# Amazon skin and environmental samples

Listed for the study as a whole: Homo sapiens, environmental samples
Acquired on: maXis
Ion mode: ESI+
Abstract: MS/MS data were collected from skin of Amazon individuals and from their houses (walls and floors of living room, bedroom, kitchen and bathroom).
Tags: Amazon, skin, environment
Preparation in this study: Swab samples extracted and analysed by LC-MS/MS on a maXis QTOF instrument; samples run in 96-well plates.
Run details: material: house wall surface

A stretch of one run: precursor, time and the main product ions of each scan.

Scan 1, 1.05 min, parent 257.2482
89.0590:24; 97.1021:23; 109.0290:24; 117.0552:23; 129.0937:23; 133.0860:23; 143.1066:24; 152.0813:28; 152.1171:24; 166.0731:26; 167.0738:28; 169.0918:26; 187.0594:24; 189.0796:24; 191.0859:28; 194.0432:25; 197.1109:24; 198.1241:25; 199.1496:24; 221.1601:34; 234.0676:27; 257.2501:100

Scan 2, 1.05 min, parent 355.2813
153.0749:7; 157.0978:7; 173.0728:7; 175.1214:7; 181.0836:10; 183.0984:37; 193.0585:9; 194.0875:8; 203.0145:9; 215.0738:8; 232.0978:7; 235.0693:7; 238.0750:7; 266.0700:7; 268.0908:7; 286.1007:8; 291.1125:8; 304.1202:7; 321.0814:7; 337.1874:7; 339.2311:7; 355.2802:100

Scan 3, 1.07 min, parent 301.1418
83.0524:26; 98.0959:19; 118.0427:22; 139.0712:20; 173.1304:22; 185.0150:22; 187.0459:22; 193.1498:19; 198.9730:20; 208.0878:19; 213.1018:20; 214.0285:20; 215.0623:29; 227.0556:20; 236.1191:20; 241.0460:19; 247.1381:30; 252.0280:22; 285.1298:19; 285.2842:22; 299.1863:25; 301.1384:100

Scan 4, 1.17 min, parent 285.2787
113.0975:41; 114.0912:37; 115.0786:39; 141.0858:72; 151.0426:45; 153.0502:41; 167.1919:49; 169.1590:38; 173.1512:40; 175.1161:38; 182.0684:52; 183.1007:88; 201.0928:74; 205.1273:45; 221.1275:47; 249.1860:36; 252.1320:45; 255.0509:56; 263.0841:39; 267.0274:41; 272.0963:55; 285.2764:100

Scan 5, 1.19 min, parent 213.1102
95.0879:36; 107.0823:25; 117.0662:25; 123.0451:33; 125.0630:30; 125.9843:35; 142.9805:24; 144.0069:31; 147.9943:25; 149.0604:23; 150.0158:25; 151.1135:42; 152.1147:31; 155.1111:27; 172.0230:26; 174.0706:33; 179.1084:24; 181.0372:27; 184.0238:28; 195.1008:41; 210.0740:23; 213.1068:100

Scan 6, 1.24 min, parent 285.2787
83.0850:46; 95.0774:45; 96.0452:52; 99.0414:67; 112.0868:62; 114.0922:100; 119.0904:46; 121.1034:49; 127.0398:45; 150.1401:49; 156.0457:44; 180.0543:46; 193.0669:43; 193.1222:54; 207.0710:43; 208.0878:51; 211.0810:43; 217.0786:64; 236.9538:47; 239.1407:48; 270.1750:51; 285.2754:55

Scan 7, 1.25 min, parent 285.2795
95.0832:42; 114.0957:39; 125.0601:34; 127.0957:39; 163.1146:36; 170.0549:37; 172.0960:34; 182.0821:34; 195.1052:34; 200.9971:34; 217.1195:34; 221.2281:33; 227.0226:34; 233.0802:35; 244.1748:32; 249.0418:40; 258.0984:45; 259.0574:33; 265.2502:33; 266.2581:34; 274.9238:41; 285.2832:100

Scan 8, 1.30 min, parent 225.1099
97.9718:21; 98.0624:19; 99.0551:26; 107.0905:28; 109.1037:20; 123.0816:40; 127.1114:20; 129.0891:19; 137.0109:19; 141.9572:19; 147.1158:20; 155.0760:20; 165.0779:24; 167.1045:41; 178.0563:20; 179.1509:19; 182.9881:22; 183.0945:27; 187.0239:21; 207.1023:22; 209.1530:19; 225.1118:100

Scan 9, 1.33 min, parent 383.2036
113.0657:24; 123.1156:22; 125.0621:21; 158.9997:19; 179.0711:23; 183.1026:38; 183.1483:19; 191.1875:22; 195.0621:19; 199.0926:50; 210.0855:18; 221.0240:22; 222.0508:22; 223.0933:100; 225.1111:96; 225.1513:22; 226.1143:26; 239.0575:20; 239.1343:24; 266.1542:22; 336.1841:19; 366.0909:19

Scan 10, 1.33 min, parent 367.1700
138.0578:24; 169.0490:22; 177.0682:23; 180.0905:23; 181.0823:39; 183.0999:100; 186.0736:28; 193.0557:22; 195.0774:26; 198.0597:20; 199.0934:22; 208.0819:21; 209.0768:60; 211.0932:21; 223.0891:35; 227.0135:20; 235.0570:25; 247.0285:23; 281.0689:21; 293.0864:23; 365.1459:24; 365.2104:27

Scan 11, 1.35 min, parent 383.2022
114.0933:14; 153.0969:15; 165.0907:17; 180.0834:20; 183.0999:100; 197.0848:15; 199.0917:18; 209.0769:24; 221.0772:24; 223.0949:69; 225.0671:18; 225.1100:29; 241.1306:15; 251.0693:14; 255.1048:19; 266.1445:16; 269.1333:16; 279.2189:14; 313.2007:20; 324.0805:17; 345.0962:15; 381.2076:16

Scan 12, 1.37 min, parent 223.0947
107.0905:23; 109.0663:16; 111.0455:18; 113.9681:15; 125.0221:19; 140.9860:18; 149.0603:15; 163.1145:13; 168.0439:25; 175.0319:13; 182.9858:17; 183.0945:16; 185.0392:20; 195.0691:17; 200.0483:17; 200.0877:18; 205.0846:14; 205.1171:19; 213.0900:17; 213.1161:22; 220.0793:17; 223.0962:100

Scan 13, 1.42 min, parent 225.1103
83.0524:19; 107.0836:16; 108.0390:18; 127.0375:17; 129.0982:21; 131.0345:18; 141.0450:19; 147.1146:30; 151.1144:20; 154.0702:22; 159.9750:24; 167.0624:18; 168.0826:24; 170.9972:22; 172.0778:21; 179.0765:20; 183.9241:16; 184.1047:18; 192.0682:20; 204.1008:19; 207.1406:29; 225.1121:100

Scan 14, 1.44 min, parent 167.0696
83.0537:39; 93.0682:36; 95.0754:29; 100.0263:43; 109.0262:27; 109.0663:36; 112.0828:28; 121.1013:31; 122.0503:37; 123.1244:47; 124.9555:34; 131.0845:29; 134.0440:34; 142.9971:25; 143.9663:27; 148.9705:26; 149.0263:30; 151.0951:29; 153.0945:32; 155.0785:31; 158.0786:43; 167.0688:100

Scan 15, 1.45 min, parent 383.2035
181.0157:21; 181.0821:34; 183.1014:85; 183.1941:22; 184.0993:19; 187.1110:20; 197.0807:21; 211.1010:23; 221.1393:21; 223.0938:100; 224.0972:41; 225.1080:43; 226.1068:25; 240.0975:30; 247.0285:20; 251.0126:21; 251.1323:20; 271.1559:23; 278.0872:24; 322.2008:32; 328.2452:20; 338.0822:21

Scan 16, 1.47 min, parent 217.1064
97.0981:44; 113.1016:41; 141.0543:47; 141.0968:52; 143.0684:42; 143.1066:42; 144.0842:50; 145.1039:55; 155.0697:41; 155.1106:55; 157.0824:42; 158.0831:43; 165.0924:48; 177.0893:46; 178.0748:58; 179.0817:47; 181.0889:52; 183.1016:53; 187.0619:42; 199.0943:60; 199.1326:45; 217.1050:100

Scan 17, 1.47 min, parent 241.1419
101.0595:35; 127.0755:33; 155.0686:37; 164.1545:31; 165.0826:40; 178.1358:36; 181.0852:32; 181.1119:34; 182.0873:32; 183.0984:42; 193.0501:44; 193.1247:33; 199.0064:32; 207.1336:35; 219.1923:31; 222.0981:41; 222.1247:39; 224.0042:33; 225.1512:32; 227.0553:33; 229.0397:39; 241.1417:100

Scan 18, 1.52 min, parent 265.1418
125.1021:32; 141.0949:29; 160.0593:36; 161.0820:24; 167.1045:28; 171.0820:28; 183.0111:26; 193.0778:27; 201.0815:26; 205.1386:25; 207.1538:40; 213.1277:25; 219.0305:32; 223.0564:32; 225.1005:26; 243.0531:26; 246.1512:26; 247.1349:41; 249.0291:30; 249.1566:26; 257.0740:34; 265.1407:100

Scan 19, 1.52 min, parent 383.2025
95.0482:15; 97.0648:17; 153.0526:20; 177.1052:20; 182.9815:15; 183.0981:83; 184.0723:17; 188.0748:16; 195.1023:15; 205.1415:17; 207.1223:17; 209.0781:19; 223.0927:100; 224.0984:19; 225.0749:28; 225.1089:88; 229.0759:15; 240.1283:15; 241.0318:16; 271.0861:16; 273.9784:16; 310.1122:14

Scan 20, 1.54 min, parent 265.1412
93.0701:59; 94.0759:45; 95.0851:54; 98.9839:48; 99.0512:72; 129.0869:43; 131.0890:72; 133.0905:47; 154.0874:59; 167.1097:49; 173.1355:50; 180.0902:100; 182.0764:62; 191.1037:48; 192.0929:55; 205.1313:50; 215.0708:56; 229.0850:45; 231.0963:44; 235.0783:44; 247.1347:50; 265.1407:97

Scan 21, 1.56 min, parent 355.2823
113.0616:8; 139.0712:8; 153.0430:8; 157.0838:8; 162.0728:10; 181.0815:12; 183.0678:8; 183.0992:42; 187.0078:9; 195.0589:8; 195.1025:23; 197.0827:20; 198.0655:9; 211.0954:9; 225.0709:9; 225.1058:9; 256.0807:8; 257.2464:9; 263.1145:9; 299.1932:10; 303.1919:8; 355.2814:100

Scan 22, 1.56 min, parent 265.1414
79.0578:25; 97.0688:22; 97.0904:19; 121.1034:19; 135.0772:22; 143.1042:18; 147.0792:21; 155.0688:33; 161.1024:31; 165.0551:19; 171.0727:19; 171.0947:24; 175.0662:20; 197.0303:18; 200.0934:20; 207.0684:24; 209.1100:19; 219.0602:23; 221.9058:18; 249.0662:19; 249.1486:28; 265.1394:100

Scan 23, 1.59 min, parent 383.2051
97.0297:15; 125.0933:17; 127.0756:15; 148.1250:22; 151.0402:16; 165.0857:15; 181.0827:27; 182.0497:20; 183.0992:100; 184.1075:19; 195.0164:14; 195.0692:16; 205.0815:15; 207.0840:16; 223.0942:58; 224.0973:21; 225.1108:83; 242.0763:14; 245.1046:16; 269.1335:28; 337.1161:15; 383.2094:16

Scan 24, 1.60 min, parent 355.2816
171.0928:14; 179.0499:11; 181.0532:11; 181.0880:17; 183.1018:68; 184.1058:20; 185.0737:11; 195.0600:25; 197.0888:13; 199.1012:14; 211.0603:11; 213.1046:12; 215.0943:14; 229.0700:12; 240.1254:12; 248.1078:14; 253.0136:13; 264.0730:13; 278.1239:15; 296.1440:11; 337.1107:12; 355.2821:100

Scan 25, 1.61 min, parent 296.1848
125.0611:12; 143.1089:13; 176.0698:13; 178.0750:13; 180.0889:25; 183.0638:30; 183.1006:100; 183.1553:14; 184.1007:26; 190.0704:14; 197.1376:12; 199.0374:13; 202.0497:14; 203.1080:12; 218.0932:13; 221.0980:15; 222.1131:14; 224.0163:15; 257.2444:36; 261.1832:13; 275.2635:13; 279.2390:29

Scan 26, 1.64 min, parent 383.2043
165.0908:11; 167.0506:12; 181.0812:21; 183.0995:69; 195.0580:11; 199.0795:12; 203.0230:11; 208.1021:11; 213.0756:13; 221.0764:20; 223.0944:100; 223.1272:12; 224.0966:11; 225.0719:20; 225.1091:47; 226.0262:11; 226.1219:14; 227.0947:15; 227.1274:12; 230.9182:11; 245.0765:15; 281.0457:12

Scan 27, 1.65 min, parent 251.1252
97.1001:15; 100.0489:20; 111.0790:16; 120.0816:19; 127.0509:21; 164.0757:18; 167.1097:15; 173.0649:16; 174.9872:16; 180.0861:18; 180.9943:14; 182.0470:21; 186.0492:15; 193.9960:15; 209.0495:20; 211.0952:16; 211.1270:15; 230.1544:21; 233.0740:17; 240.1284:15; 242.0917:18; 251.1255:100

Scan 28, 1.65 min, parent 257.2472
107.0844:40; 109.1008:36; 115.0786:36; 133.0882:77; 137.0296:37; 149.0968:43; 153.0906:69; 171.0882:42; 178.0723:100; 179.0801:36; 180.0861:38; 192.0737:36; 193.0877:48; 213.1307:40; 215.0709:52; 217.0433:39; 222.1249:44; 239.1275:55; 239.1477:38; 240.1602:41; 241.1444:81; 257.2455:90

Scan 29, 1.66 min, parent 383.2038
98.0998:15; 111.0898:17; 139.0804:17; 141.0497:15; 169.0298:15; 179.0366:15; 181.0833:15; 183.1001:90; 184.0993:17; 201.1190:15; 211.0977:18; 214.1098:14; 223.0928:100; 224.0984:27; 225.1102:57; 231.0541:15; 239.0914:16; 241.1275:19; 269.1497:14; 269.1725:15; 320.0953:16; 339.1358:17

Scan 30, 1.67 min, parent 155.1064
84.0864:29; 95.0517:22; 95.0852:27; 97.0703:30; 99.0908:22; 109.0995:26; 118.0426:31; 127.0756:26; 127.1092:24; 129.9580:25; 135.0587:24; 137.0622:52; 137.0959:24; 138.1022:23; 139.0078:23; 139.0781:19; 143.0518:26; 155.1051:100

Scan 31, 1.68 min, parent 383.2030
125.1029:15; 143.1073:16; 165.0908:16; 180.0942:27; 183.1002:62; 207.0995:25; 209.1156:17; 221.0816:46; 223.0934:100; 223.1304:18; 224.0983:19; 224.1263:15; 225.1100:65; 227.0903:18; 229.1091:16; 249.0072:15; 271.0414:15; 299.1140:17; 364.1043:24; 367.0937:15; 377.1315:17; 381.1806:17

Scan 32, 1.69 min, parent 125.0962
79.0542:14; 97.0570:19; 97.1001:10; 104.0289:17; 107.0859:36; 125.0945:100

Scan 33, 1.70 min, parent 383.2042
95.0877:16; 114.0912:16; 125.0955:14; 143.1065:18; 161.0468:13; 183.0999:60; 193.0502:17; 203.1561:18; 205.0875:14; 213.0600:15; 217.0755:15; 221.0812:16; 222.9939:14; 223.0935:100; 224.0972:44; 225.0720:25; 225.1115:88; 243.0112:13; 301.1321:13; 302.1260:15; 331.2162:18; 381.0797:15

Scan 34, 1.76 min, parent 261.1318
99.0294:25; 125.0947:23; 137.0971:28; 143.1083:29; 151.0793:23; 178.0962:30; 179.0791:49; 180.0915:51; 185.1165:25; 199.0639:24; 213.0930:24; 220.0675:28; 221.0773:26; 225.1134:24; 227.1304:23; 227.1614:30; 233.0589:24; 242.0948:23; 243.1124:28; 244.1158:24; 245.0671:26; 261.1314:100

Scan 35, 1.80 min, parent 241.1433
95.0464:20; 95.0813:22; 99.0441:20; 99.0809:21; 101.0596:21; 109.1032:19; 112.0835:25; 113.0637:23; 125.1023:22; 129.0565:20; 138.0719:23; 143.1056:37; 147.1202:33; 154.0949:28; 161.0645:26; 179.0708:22; 189.0905:33; 205.1274:23; 213.0234:21; 233.0725:22; 238.0751:22; 241.1413:100

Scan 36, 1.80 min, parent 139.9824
80.9462:30; 81.0696:24; 82.0265:18; 93.0376:17; 95.0488:25; 97.0646:88; 99.0770:23; 100.0370:25; 108.0297:25; 111.0644:18; 111.0791:27; 111.9672:20; 113.0595:14; 113.1002:34; 115.0062:18; 116.9676:27; 121.0619:19; 121.9682:23; 123.0464:19; 123.0790:38; 130.0419:33; 139.9831:100

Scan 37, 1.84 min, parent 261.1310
109.1044:12; 113.0616:14; 117.0404:13; 123.1156:21; 143.1083:12; 149.0191:14; 162.0749:13; 197.0427:11; 207.1065:12; 209.0955:11; 209.1513:11; 225.1523:13; 230.1092:13; 241.0690:12; 242.0855:17; 243.0515:12; 243.0842:13; 243.1538:12; 245.1450:12; 249.1673:13; 259.0862:12; 261.1310:100

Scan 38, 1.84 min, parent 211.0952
93.0702:28; 95.0502:29; 99.0450:46; 101.0876:29; 106.0746:27; 125.9873:32; 130.9685:28; 133.1011:29; 135.1211:28; 141.0568:28; 149.0215:27; 149.1016:41; 153.0503:29; 160.0594:30; 169.1229:30; 170.0600:57; 171.1064:27; 177.0577:44; 181.0826:29; 193.1218:35; 195.1395:29; 211.0916:100

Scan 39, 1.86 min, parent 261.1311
99.0453:9; 107.0494:7; 112.0829:7; 121.1012:7; 129.0960:7; 142.0881:7; 143.1018:8; 146.0443:9; 150.1083:8; 151.1174:9; 197.0539:7; 207.1310:8; 209.1156:8; 215.0913:8; 225.0798:7; 225.1518:9; 227.1643:11; 230.0972:8; 239.0945:9; 243.1259:13; 245.1400:10; 261.1307:100

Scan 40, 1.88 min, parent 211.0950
87.0426:25; 109.1017:25; 119.0817:24; 123.0804:24; 137.9901:29; 151.0793:33; 153.0887:51; 154.0356:26; 165.0551:30; 167.0455:31; 167.0674:24; 168.0697:23; 169.0583:25; 176.1014:28; 177.0918:27; 179.0659:23; 183.1646:27; 192.0710:23; 194.0820:28; 195.0692:23; 195.1004:38; 211.0934:100

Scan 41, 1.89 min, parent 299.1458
89.0599:22; 99.0473:23; 119.0600:23; 165.0897:21; 167.0635:22; 167.1072:23; 173.1617:24; 185.1150:21; 195.1043:25; 203.0646:23; 215.0418:22; 218.0462:21; 223.0919:24; 224.1026:27; 231.1001:24; 233.0832:22; 257.2486:39; 273.0449:24; 275.2557:27; 280.2531:24; 283.1761:25; 299.1445:100

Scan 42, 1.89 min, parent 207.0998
95.0832:43; 99.0447:24; 109.1058:24; 125.0222:26; 136.0818:31; 145.0226:37; 147.0816:25; 149.0984:50; 150.1010:31; 151.1106:30; 155.0638:25; 161.0014:26; 164.0809:31; 167.0686:26; 176.1014:29; 177.0551:27; 185.0284:26; 186.0683:36; 189.0905:25; 191.0694:27; 203.0655:42; 207.1018:100

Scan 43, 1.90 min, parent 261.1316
107.0865:6; 109.0622:5; 111.0791:6; 112.0934:7; 125.0596:6; 128.0809:6; 144.0809:6; 151.0744:11; 154.1253:6; 155.0663:6; 167.0654:6; 171.0675:6; 199.0936:9; 208.1384:7; 210.1245:6; 214.1216:7; 217.0017:6; 225.1067:6; 227.1593:7; 243.1839:6; 251.0884:6; 261.1311:100

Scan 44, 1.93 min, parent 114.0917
97.0676:7; 114.0921:100

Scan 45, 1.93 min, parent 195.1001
109.0644:15; 109.1017:14; 119.0839:16; 133.0562:24; 133.0874:17; 135.0426:25; 137.0576:14; 148.0767:16; 153.0577:19; 154.0431:22; 159.0274:21; 163.0766:17; 167.0713:16; 175.0505:17; 176.1042:15; 177.0181:14; 177.0625:16; 178.0857:15; 185.0474:16; 185.0853:20; 189.0441:19; 195.1015:100

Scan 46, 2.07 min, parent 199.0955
85.0316:36; 89.0581:36; 99.0414:38; 113.0933:36; 121.1013:41; 127.0398:36; 139.0712:57; 140.0461:84; 141.0900:37; 153.0902:58; 155.0727:69; 155.0960:36; 157.0531:40; 159.1052:36; 176.0514:45; 180.0915:36; 181.0872:89; 181.1217:78; 183.0994:100; 183.1451:51; 188.0669:41; 199.0950:54

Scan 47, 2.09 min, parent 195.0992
97.0610:15; 99.0473:12; 107.0536:13; 115.9976:19; 125.0632:23; 133.0517:23; 136.0749:14; 137.0949:20; 149.0993:12; 151.0378:37; 154.9871:17; 164.0249:20; 164.0427:15; 165.0565:16; 167.0739:11; 167.1124:13; 176.0540:24; 176.1068:21; 177.0525:20; 177.0935:18; 178.1248:21; 195.0973:100

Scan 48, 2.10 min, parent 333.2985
86.1026:30; 89.0588:32; 99.0651:30; 107.0742:27; 127.1503:30; 137.0600:39; 151.0954:66; 153.0984:33; 157.0905:31; 167.0698:100; 169.0919:26; 194.0682:28; 210.1059:27; 226.1101:30; 231.0573:37; 269.0227:28; 291.1195:27; 311.0130:27; 314.1622:31; 315.1143:28; 317.1235:27; 319.2887:29

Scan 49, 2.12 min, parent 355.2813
97.0336:13; 123.0848:8; 138.9774:8; 149.0216:10; 152.0632:7; 177.1133:8; 181.0574:9; 183.0988:15; 189.0222:8; 209.0870:8; 215.0448:8; 222.1072:9; 223.0911:15; 226.0652:8; 240.1162:7; 271.0219:8; 271.0612:7; 277.0905:9; 287.1172:8; 289.1419:9; 353.1457:8; 355.2820:100

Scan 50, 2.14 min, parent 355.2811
111.0813:14; 155.9861:14; 165.0781:15; 171.1124:16; 181.0850:39; 183.1022:33; 185.1340:17; 191.0201:14; 197.0778:32; 199.0975:17; 209.1186:14; 257.0839:16; 281.1592:17; 283.1829:15; 284.9990:14; 291.0890:16; 319.1893:18; 337.0927:14; 337.1292:15; 353.1622:16; 353.1970:26; 355.2856:100

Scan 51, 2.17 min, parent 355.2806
85.0665:12; 90.0646:13; 155.0713:11; 157.1404:14; 159.1002:12; 165.0910:38; 169.0521:11; 179.0501:11; 183.0652:13; 183.0985:19; 196.1008:16; 199.0989:14; 222.1399:12; 223.0947:41; 226.0533:13; 250.1130:12; 257.1127:10; 261.1256:12; 266.0800:13; 279.1329:11; 336.2867:11; 355.2810:100

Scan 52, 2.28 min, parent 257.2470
84.9619:29; 111.0456:35; 121.0654:31; 123.0812:31; 127.0805:28; 133.0975:28; 139.0708:28; 157.0206:28; 165.0959:39; 169.1203:29; 170.0822:29; 186.9969:29; 199.0964:35; 205.0876:28; 207.1368:29; 215.0651:29; 218.0785:35; 221.1148:29; 231.0525:28; 235.0846:34; 246.1577:32; 257.2453:100

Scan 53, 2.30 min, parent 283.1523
89.0607:13; 100.0767:11; 124.0394:11; 125.0933:11; 133.0826:11; 153.1462:11; 164.0834:14; 177.1635:11; 185.1204:12; 191.1793:12; 223.0963:15; 223.1839:11; 247.1411:15; 257.0627:12; 263.0983:11; 265.1391:14; 266.0311:11; 266.1835:12; 267.1249:12; 281.1336:14; 281.2690:11; 283.1513:100

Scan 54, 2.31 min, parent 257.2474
95.0528:39; 97.0316:32; 99.0472:45; 111.0455:53; 127.0778:32; 133.0653:43; 140.0434:31; 149.0944:32; 153.0921:37; 179.1137:39; 181.0532:30; 183.0993:83; 186.1008:31; 193.0475:32; 193.0862:50; 193.1276:34; 217.0668:35; 221.1216:35; 225.0678:29; 239.1498:60; 242.1505:31; 257.2498:100

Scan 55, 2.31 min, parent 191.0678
85.0316:25; 87.0443:59; 117.0426:42; 124.0438:31; 129.0892:29; 130.0857:100; 135.0310:30; 135.9473:30; 138.0485:27; 139.9810:28; 140.0834:29; 149.0555:31; 149.9666:85; 152.0558:31; 154.0554:36; 155.1036:26; 167.9784:95; 170.9764:29; 173.1172:26; 175.0954:39; 176.0807:29; 191.0659:53

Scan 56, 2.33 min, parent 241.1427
99.0423:74; 101.0597:53; 109.0651:60; 139.0743:57; 151.0818:51; 152.0608:37; 166.1245:38; 172.1013:39; 178.0353:44; 179.1138:43; 181.0525:65; 181.0871:59; 183.0624:42; 183.0982:37; 189.1261:53; 205.0865:53; 207.1435:54; 210.0684:43; 225.1467:84; 232.1404:37; 233.1137:43; 241.1404:100

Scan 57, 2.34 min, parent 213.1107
83.0506:25; 97.0669:29; 109.0997:45; 111.0812:30; 126.0937:25; 128.0321:33; 139.0806:29; 150.1011:28; 151.0769:32; 152.1098:31; 153.0553:26; 167.0783:27; 167.1073:30; 171.0961:27; 177.0914:33; 177.1281:27; 182.0712:31; 184.1048:26; 195.1046:51; 195.1369:52; 203.0797:26; 213.1115:100

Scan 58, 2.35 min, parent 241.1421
85.1031:19; 88.0758:22; 99.0421:30; 107.0865:18; 123.0429:17; 123.0848:20; 125.9554:17; 139.1138:20; 143.1090:19; 153.0922:29; 158.0812:18; 159.1037:30; 161.0999:35; 167.0756:18; 181.0565:39; 183.0974:31; 197.1218:20; 223.1342:31; 225.1473:35; 234.1316:19; 239.0813:19; 241.1406:100

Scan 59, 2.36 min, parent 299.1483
93.0741:31; 95.0542:28; 110.0757:21; 125.0623:21; 125.0979:21; 145.1017:24; 151.1038:22; 152.0682:29; 167.1073:23; 179.1804:22; 183.0275:23; 183.1054:33; 196.0693:22; 239.2388:28; 257.2435:34; 259.0320:23; 263.1630:21; 265.1404:28; 281.2426:21; 283.1762:63; 297.1608:30; 299.1443:100

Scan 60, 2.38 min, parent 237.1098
89.0580:35; 93.0702:35; 107.0495:35; 109.0643:51; 126.1004:32; 151.0989:38; 161.0695:40; 162.0399:38; 173.1199:31; 179.0643:41; 197.0818:35; 201.1014:42; 204.0611:39; 206.0938:31; 219.0641:36; 219.1055:49; 219.1249:55; 220.1148:37; 221.1187:38; 226.0741:31; 231.0632:42; 237.1134:100

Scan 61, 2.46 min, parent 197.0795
85.0280:23; 117.0749:20; 119.0861:21; 125.0572:37; 126.1138:24; 129.0193:23; 134.0510:24; 135.0783:35; 137.0646:20; 140.0501:33; 151.0410:23; 152.0584:24; 153.0651:23; 156.0829:20; 173.0834:21; 175.0610:25; 175.9855:21; 179.1082:24; 181.0855:34; 182.1115:22; 183.0329:20; 197.0803:100

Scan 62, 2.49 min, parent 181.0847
95.0496:30; 97.9685:26; 109.0332:16; 117.0942:14; 119.0817:15; 122.9768:16; 123.0422:31; 123.0804:28; 135.0804:23; 137.0970:26; 141.9571:23; 145.0504:16; 151.0500:16; 155.0729:32; 162.0829:16; 163.0360:15; 163.1172:18; 165.0973:31; 170.0653:15; 171.0675:17; 179.0734:19; 181.0848:100

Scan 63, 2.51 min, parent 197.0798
81.0697:21; 95.0865:24; 98.9543:17; 99.0433:20; 109.0664:23; 121.0378:19; 123.0448:18; 123.0782:17; 125.0267:19; 135.0796:19; 137.0602:18; 140.0491:24; 144.0452:20; 145.0323:19; 149.9599:21; 155.0697:18; 161.0974:18; 175.0768:24; 179.0734:31; 179.1051:28; 181.0875:21; 197.0784:100
